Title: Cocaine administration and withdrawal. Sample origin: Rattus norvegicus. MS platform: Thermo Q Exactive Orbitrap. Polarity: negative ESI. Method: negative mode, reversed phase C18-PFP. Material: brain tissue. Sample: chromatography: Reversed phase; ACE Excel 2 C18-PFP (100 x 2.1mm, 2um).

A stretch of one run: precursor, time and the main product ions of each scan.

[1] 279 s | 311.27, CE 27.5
249.28/999
250.22/92
293.21/277
294.24/41

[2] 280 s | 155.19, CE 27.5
70.97/13
82.88/3
98.82/11
110.10/8
111.05/84
111.92/9
112.95/25
114.08/12
114.98/12
118.06/10
125.04/14
126.97/101
136.17/7
136.98/59
141.11/2
142.12/2
146.15/36
153.21/29
155.23/999

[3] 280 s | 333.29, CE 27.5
203.17/36
205.18/90
217.17/45
231.11/29
259.23/34
283.30/45
285.14/590
286.42/176
287.22/999
288.24/168
315.18/69

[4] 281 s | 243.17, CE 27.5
125.03/999
168.99/225

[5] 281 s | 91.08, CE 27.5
58.87/43
70.86/78
88.92/25
90.87/999

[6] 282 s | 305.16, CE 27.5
249.09/45
250.08/29
251.09/38
261.20/40
263.15/29
277.05/999
278.06/195
305.10/23

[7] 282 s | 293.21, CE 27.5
193.11/491
194.17/38
221.15/361
236.06/999
249.09/403
250.17/27

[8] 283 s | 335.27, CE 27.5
271.15/50
273.25/999
274.22/188
291.18/228
292.29/41
294.83/74
299.27/50
317.22/697
318.15/125

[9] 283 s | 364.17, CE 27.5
246.19/970
247.11/35
264.21/34
290.17/107
320.23/999

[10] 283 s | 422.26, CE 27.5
123.95/319
125.04/28
150.81/46
202.89/168
203.86/36
228.88/26
231.06/45
232.07/224
233.18/41
256.09/358
257.10/62
316.12/999
317.22/188
357.77/28
364.09/54
377.13/32
378.08/70
390.29/27
392.38/44
394.37/36
404.15/92
405.16/97

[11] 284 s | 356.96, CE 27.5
294.08/22
295.13/139
297.14/81
309.09/28
312.32/73
313.19/201
314.24/999
338.22/41
339.19/177
340.15/30

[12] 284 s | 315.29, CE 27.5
119.12/42
120.97/30
141.97/29
175.06/28
187.04/61
208.14/22
242.14/53
253.24/420
254.09/21
255.25/23
269.43/31
270.46/119
271.20/999
272.19/167
273.90/53
274.92/65
293.19/40
297.25/28
298.39/40
